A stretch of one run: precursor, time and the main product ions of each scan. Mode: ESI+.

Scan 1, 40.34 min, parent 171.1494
above 70% of base peak: 171.1499. 30-70%: 89.0719. 10-30%: 72.0454. below 10%: 55.0554 69.0711 83.0865 111.0814 125.0967 135.1174 153.1282.

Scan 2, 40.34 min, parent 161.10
above 70% of base peak: 161.0968. 10-30%: 119.0196. below 10%: 70.0860 133.0657 133.1021 137.0305.

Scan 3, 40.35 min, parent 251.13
above 70% of base peak: 233.1181 241.9884. 30-70%: 223.9778. 10-30%: 149.0604 205.1232. below 10%: 59.0503 98.9852 117.0919 136.0624 234.1216 251.1281.

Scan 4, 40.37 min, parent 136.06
above 70% of base peak: 136.0624. below 10%: 119.0360.

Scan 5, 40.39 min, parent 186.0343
above 70% of base peak: 163.0188 181.0294. 10-30%: 88.0225. below 10%: 83.0866 104.9933 121.0085 139.0187 164.0222 182.0329 186.0354.

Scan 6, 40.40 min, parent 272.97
above 70% of base peak: 272.9711. below 10%: 81.0710 151.0098 154.1299.

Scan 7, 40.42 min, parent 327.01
above 70% of base peak: 98.9851. 30-70%: 174.9929. 10-30%: 251.0012. below 10%: 327.0091.

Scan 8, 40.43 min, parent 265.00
above 70% of base peak: 241.9884. 30-70%: 223.9776 256.0040. below 10%: 247.2426.

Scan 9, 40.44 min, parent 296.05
above 70% of base peak: 184.0200 250.9887. 30-70%: 240.0822 269.0362. 10-30%: 88.0766. below 10%: 87.0447 98.1204 109.9290 128.9538 223.9778 244.3007 245.8281 266.7557.

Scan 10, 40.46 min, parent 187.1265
above 70% of base peak: 88.0225 187.1270. 10-30%: 83.0865 104.9931 163.0189 181.0295. below 10%: 105.0489 128.9542 130.9390 139.0186 142.0691 164.0222 182.0327.

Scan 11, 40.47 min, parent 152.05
above 70% of base peak: 152.0478. 10-30%: 58.0663 59.0741. below 10%: 59.0502 62.9826 89.0606 93.0712 95.0501 107.0856 109.0654 115.8669 134.0610.

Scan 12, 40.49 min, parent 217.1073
above 70% of base peak: 173.0816 217.1077. 30-70%: 155.0709. 10-30%: 89.0608 111.0449 129.0556 199.0970. below 10%: 83.0504 101.0606 116.9714 128.9541 130.0335 145.1067 147.0661 174.0849 201.1133.

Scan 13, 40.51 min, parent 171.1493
above 70% of base peak: 171.1499. 30-70%: 89.0719. 10-30%: 72.0455. below 10%: 55.0554 69.0709 83.0865 101.0606 111.0448.

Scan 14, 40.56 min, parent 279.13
above 70% of base peak: 147.0922 149.0239. 10-30%: 57.0710. below 10%: 148.0959 150.0269 167.0343 205.0868.

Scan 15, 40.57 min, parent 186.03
above 70% of base peak: 163.0187 181.0293. 30-70%: 88.0225. 10-30%: 104.9930. below 10%: 83.0863 128.9541 130.9389 139.0185 182.0321.

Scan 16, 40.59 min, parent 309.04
above 70% of base peak: 59.0615. 10-30%: 151.0972. below 10%: 60.0568 89.0607 291.2548.

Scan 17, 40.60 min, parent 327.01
above 70% of base peak: 98.9850. 30-70%: 174.9927. 10-30%: 251.0009. below 10%: 327.0089.

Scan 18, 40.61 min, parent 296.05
above 70% of base peak: 184.0198 250.9886. 30-70%: 240.0828 269.0355. 10-30%: 88.0767 279.2324. below 10%: 57.0711 59.0215 91.0323 109.1015 123.1170 149.0240 223.9785 241.9883 277.2170 277.2487.

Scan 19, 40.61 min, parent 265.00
above 70% of base peak: 241.9883. 30-70%: 223.9776 256.0041. below 10%: 100.0766.

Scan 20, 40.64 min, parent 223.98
above 70% of base peak: 149.0238. 30-70%: 177.0552. 10-30%: 149.0602 150.0272 205.1228. below 10%: 178.0586 206.1266 223.9781.

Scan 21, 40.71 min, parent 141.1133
above 70% of base peak: 141.1140. 30-70%: 112.0877. 10-30%: 85.0770 98.0722. below 10%: 58.0663 71.0613 74.0973 81.0706 94.0042 95.0867 98.9762 99.0813 99.9789 116.9867 123.0561 134.9969.

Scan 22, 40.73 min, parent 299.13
above 70% of base peak: 187.0016. 10-30%: 130.9390 243.0644. below 10%: 57.0710 153.0140 188.0028.

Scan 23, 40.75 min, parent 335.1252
above 70% of base peak: 335.1266. 10-30%: 62.9828 149.0238 294.9529. below 10%: 57.0707 58.9762 74.0268 80.8854 85.1021 136.0279 167.8369 176.9732 243.2471.

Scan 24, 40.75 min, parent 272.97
above 70% of base peak: 272.9707. below 10%: 51.9500 61.0583 62.0930 99.9965 103.0428 126.1622 143.0502 157.8103 232.2872 253.0030 255.1754.

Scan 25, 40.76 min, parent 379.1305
above 70% of base peak: 379.1322. 10-30%: 250.0872. below 10%: 55.9491 77.0749 129.0774 284.1347 294.9526.

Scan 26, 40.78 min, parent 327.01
above 70% of base peak: 98.9850. 30-70%: 174.9928. 10-30%: 251.0011. below 10%: 327.0099.

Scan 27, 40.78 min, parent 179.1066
above 70% of base peak: 179.1073. 10-30%: 57.0346 88.0224 151.0758. below 10%: 59.0504 73.0293 75.8926 90.0179 150.0277 157.1378.

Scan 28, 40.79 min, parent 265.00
above 70% of base peak: 241.9884. 30-70%: 223.9777 256.0041.

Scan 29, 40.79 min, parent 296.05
above 70% of base peak: 184.0200. 30-70%: 240.0829 250.9886 269.0348. 10-30%: 88.0767. below 10%: 97.1025 114.9932 123.1176 127.8815 241.9881.

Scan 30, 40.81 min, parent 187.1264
above 70% of base peak: 88.0225 187.1272. 10-30%: 83.0865 104.9932. below 10%: 142.0689 163.0186 181.0293.

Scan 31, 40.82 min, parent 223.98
above 70% of base peak: 149.0242. 30-70%: 177.0551. 10-30%: 223.9775. below 10%: 127.8592 212.8552.

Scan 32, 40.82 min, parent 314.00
above 70% of base peak: 91.0552. 30-70%: 149.0240 272.9708. 10-30%: 92.0585. below 10%: 150.0274 205.0875.

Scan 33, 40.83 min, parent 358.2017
above 70% of base peak: 191.1074. 30-70%: 358.2023. 10-30%: 161.0968. below 10%: 135.0811 173.0971 192.1109.

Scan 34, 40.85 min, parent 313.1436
above 70% of base peak: 91.0552. 30-70%: 149.0240. 10-30%: 272.9707. below 10%: 92.0586 150.0273 205.0867.

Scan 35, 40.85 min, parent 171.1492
above 70% of base peak: 171.1499. 30-70%: 89.0719. 10-30%: 72.0455. below 10%: 55.0554 83.0865.

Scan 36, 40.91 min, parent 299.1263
above 70% of base peak: 187.0019. 30-70%: 130.9390. 10-30%: 243.0648. below 10%: 57.0710 153.0139 188.0046.

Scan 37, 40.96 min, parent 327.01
above 70% of base peak: 98.9851. 30-70%: 174.9930. 10-30%: 251.0010.

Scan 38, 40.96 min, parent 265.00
above 70% of base peak: 241.9884. 30-70%: 223.9777 256.0041. below 10%: 237.9941.

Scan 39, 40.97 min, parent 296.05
above 70% of base peak: 184.0199. 30-70%: 240.0833 250.9888. 10-30%: 88.0767 269.0361. below 10%: 118.0899 129.9070 196.1566.

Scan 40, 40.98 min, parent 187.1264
above 70% of base peak: 88.0225 187.1270. 10-30%: 104.9931. below 10%: 83.0866 105.0489 142.0688 163.0187 181.0292.

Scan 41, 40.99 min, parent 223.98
above 70% of base peak: 149.0238. 30-70%: 177.0547. 10-30%: 150.0271 196.9663 223.9779. below 10%: 105.0346 113.1108.

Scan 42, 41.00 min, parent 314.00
above 70% of base peak: 91.0552 272.9708. 30-70%: 149.0240. 10-30%: 92.0585. below 10%: 150.0275 205.0869.

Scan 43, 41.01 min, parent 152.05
above 70% of base peak: 152.0479. 10-30%: 58.0662 59.0741. below 10%: 59.0502 89.0605 93.0709 97.9757 107.0861 137.8316.

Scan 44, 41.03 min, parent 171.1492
above 70% of base peak: 171.1499. 30-70%: 89.0719. 10-30%: 72.0454. below 10%: 83.0867.

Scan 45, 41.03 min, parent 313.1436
above 70% of base peak: 91.0552. 30-70%: 149.0240 272.9707. below 10%: 92.0587 205.0868.

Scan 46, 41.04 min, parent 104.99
above 70% of base peak: 58.0663. 30-70%: 60.0819 88.0765. 10-30%: 59.0690 70.0989 88.0220.

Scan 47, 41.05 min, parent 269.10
above 70% of base peak: 269.1004. 10-30%: 250.9889. below 10%: 65.0669 103.0408 104.9932 135.1477 186.9965 223.9782 241.0701 241.9882 251.9906.

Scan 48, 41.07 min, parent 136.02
above 70% of base peak: 136.0222. below 10%: 59.0502 81.0713 91.0552 121.0894.

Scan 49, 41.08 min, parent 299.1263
above 70% of base peak: 187.0018. 30-70%: 130.9391. 10-30%: 153.0139 243.0645.

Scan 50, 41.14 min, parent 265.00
above 70% of base peak: 241.9883. 30-70%: 223.9776 256.0042. below 10%: 196.9668.

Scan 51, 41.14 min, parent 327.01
above 70% of base peak: 98.9851. 30-70%: 174.9929. 10-30%: 251.0013.

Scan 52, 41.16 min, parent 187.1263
above 70% of base peak: 88.0225 187.1271. 10-30%: 83.0866 104.9932. below 10%: 105.0488 142.0691.

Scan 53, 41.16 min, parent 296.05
above 70% of base peak: 184.0201. 30-70%: 240.0824 250.9898. 10-30%: 88.0767 269.0357. below 10%: 59.0500 73.8898 103.0755 196.7816 223.9761.

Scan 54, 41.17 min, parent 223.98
above 70% of base peak: 149.0239. 30-70%: 177.0558. 10-30%: 223.9772. below 10%: 59.0504 105.0348 140.0917 150.0272 167.9955 196.9676.

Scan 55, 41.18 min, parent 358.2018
above 70% of base peak: 191.1074. 30-70%: 358.2033. 10-30%: 161.0969. below 10%: 135.0812 192.1111.

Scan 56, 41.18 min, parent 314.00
above 70% of base peak: 91.0551 272.9707. 30-70%: 149.0240. 10-30%: 92.0586. below 10%: 150.0269 205.0868.

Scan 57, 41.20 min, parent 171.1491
above 70% of base peak: 171.1499. 30-70%: 89.0719. 10-30%: 72.0455. below 10%: 83.0863.

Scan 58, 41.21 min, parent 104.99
above 70% of base peak: 58.0664. 30-70%: 60.0818 88.0227. 10-30%: 53.0400.

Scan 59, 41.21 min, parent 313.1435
above 70% of base peak: 91.0552. 30-70%: 149.0240 272.9707. below 10%: 92.0581 150.0276 205.0870.

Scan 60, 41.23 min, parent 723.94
above 70% of base peak: 473.9594. 30-70%: 464.9601. 10-30%: 696.9262. below 10%: 171.8348 331.2552 435.3762 446.9492 465.9571 474.9636.

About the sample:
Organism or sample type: Avena barbata
Instrument: Q Exactive
Preparation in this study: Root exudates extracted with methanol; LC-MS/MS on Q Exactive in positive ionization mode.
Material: root exudate
Method: positive mode, MS/MS, Q Exactive
Setting: hydroponic culture
Extract: methanol
Time: 12 weeks
Dataset: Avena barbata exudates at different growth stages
